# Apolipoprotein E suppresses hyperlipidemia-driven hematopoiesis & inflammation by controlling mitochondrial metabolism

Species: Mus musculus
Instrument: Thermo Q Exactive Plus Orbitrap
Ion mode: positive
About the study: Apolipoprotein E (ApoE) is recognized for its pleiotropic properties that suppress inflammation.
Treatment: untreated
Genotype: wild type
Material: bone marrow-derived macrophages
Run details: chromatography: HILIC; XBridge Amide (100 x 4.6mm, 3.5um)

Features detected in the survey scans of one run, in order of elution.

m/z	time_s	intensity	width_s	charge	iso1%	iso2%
138.0581	900	7.8e4	208	-	-	-
188.0548	900	6.8e4	221	-	-	-
208.1180	900	6.7e4	8	-	-	-
671.0738	900	6.6e4	12	-	-	-
277.1046	900	5.6e4	57	-	-	-
375.0980	902	4.7e5	19	1	21	-
395.1952	902	4.3e5	15	1	21	-
408.2336	902	2.4e5	10	-	-	-
307.0830	902	2.4e5	10	-	-	-
657.1224	902	2.2e5	15	1	27	-
187.0615	902	1.5e5	228	-	-	-
673.0971	902	1.3e5	15	-	-	-
446.1353	902	1.1e5	22	-	-	-
392.2460	902	1.1e5	282	-	-	-
147.1011	902	8.4e4	10	-	-	-
754.1748	902	7.3e4	8	-	-	-
466.2318	902	6.5e4	12	-	-	-
366.1688	902	6.4e4	105	-	-	-
68.1267	904	2.4e5	8	-	-	-
445.2329	904	9.2e4	220	-	-	-
337.8988	907	6.5e4	10	-	-	-
467.9964	907	6.2e4	14	-	-	-
163.1076	912	6.3e4	29	-	-	-
551.9685	912	5.6e4	48	-	-	-
631.0801	915	9.8e4	12	-	-	-
465.9801	915	6.2e4	9	-	-	-
84.0572	915	6.1e4	10	-	-	-
506.9579	917	5.3e5	15	1	11	-
484.9752	917	5.0e5	15	1	11	-
522.9318	917	2.1e5	15	-	-	-
528.9404	917	1.0e5	19	-	-	-
544.9145	917	8.5e4	15	-	-	-
523.9705	917	8.4e4	14	-	-	-
547.9724	917	6.8e4	10	-	-	-
775.2098	919	4.3e5	12	1	34	14
797.1924	919	6.7e4	8	-	-	-
331.1473	921	1.4e5	21	-	-	-
64.0169	921	7.7e4	7	-	-	-
175.1276	921	7.0e4	24	-	-	-
347.1213	921	6.6e4	19	-	-	-
201.9642	934	7.6e4	119	-	-	-
483.9916	946	9.2e5	14	1	11	-
505.9746	946	2.0e5	12	-	-	-
262.9822	946	8.9e4	58	-	-	-
521.9483	946	6.0e4	12	-	-	-
206.1519	948	5.6e5	24	2	20	-
690.0376	953	7.5e4	12	-	-	-
705.0285	960	1.2e5	12	3	86	-
298.1872	965	1.3e5	28	-	-	-
541.0246	965	7.8e4	16	-	-	-
523.9979	967	9.4e5	16	1	12	3
545.9797	967	1.7e5	16	-	-	-
310.1871	967	1.1e5	26	-	-	-
561.9537	967	7.9e4	16	-	-	-
717.8634	990	5.6e4	9	-	-	-
325.1604	995	7.4e5	21	1	11	-
347.1424	995	6.2e4	21	-	-	-
627.1998	1004	7.8e4	12	-	-	-
434.8918	1016	5.7e4	16	-	-	-
81.0448	1023	1.7e6	14	-	-	-
823.5924	1028	5.6e4	10	-	-	-
81.0448	1035	1.7e6	18	-	-	-
90.0550	1035	1.7e6	16	-	-	-
287.0922	1038	1.0e5	47	-	-	-
315.0869	1040	3.7e5	47	1	10	8
303.0869	1040	1.4e5	45	-	-	-
280.1211	1040	8.1e4	40	-	-	-
344.1133	1042	9.4e4	58	-	-	-
487.2131	1042	6.0e4	19	-	-	-
299.1100	1044	7.9e4	38	-	-	-
301.0712	1044	7.8e4	40	-	-	-
294.1547	1044	7.2e4	35	-	-	-
263.0943	1044	6.5e4	31	-	-	-
296.1160	1045	9.5e4	44	-	-	-
263.0559	1045	7.2e4	45	-	-	-
293.1051	1045	5.7e4	35	-	-	-
275.0946	1049	7.2e4	37	-	-	-
228.1958	1051	1.6e5	32	-	-	-
261.0767	1051	8.1e4	40	-	-	-
345.0975	1051	7.9e4	45	-	-	-
187.0866	1052	6.0e4	26	-	-	-
90.0550	1054	1.7e6	59	-	-	-
330.0977	1058	1.9e5	47	-	-	-
473.1351	1058	8.2e4	47	-	-	-
828.0876	1059	1.1e6	9	3	77	-
827.9202	1059	8.4e5	10	3	137	-
709.9327	1059	6.0e5	9	-	-	-
710.0758	1059	5.7e5	9	-	-	-
709.7898	1059	4.3e5	9	-	-	-
710.2189	1059	3.8e5	9	-	-	-
827.7529	1059	3.0e5	9	1	77	-
710.3624	1059	2.7e5	9	-	-	-
709.6466	1059	1.7e5	9	1	43	-
710.5056	1059	1.2e5	9	-	-	-
834.4111	1059	1.0e5	9	-	-	-
621.3167	1059	8.7e4	9	-	-	-
457.1611	1059	7.9e4	63	-	-	-
831.7500	1059	6.9e4	9	-	-	-
831.9171	1059	6.4e4	9	-	-	-
834.5776	1061	9.2e4	9	-	-	-
855.0944	1068	6.3e4	10	3	97	-
81.0448	1085	1.8e6	38	-	-	-
90.0550	1113	1.5e6	15	-	-	-
90.0550	1128	1.4e6	9	-	-	-
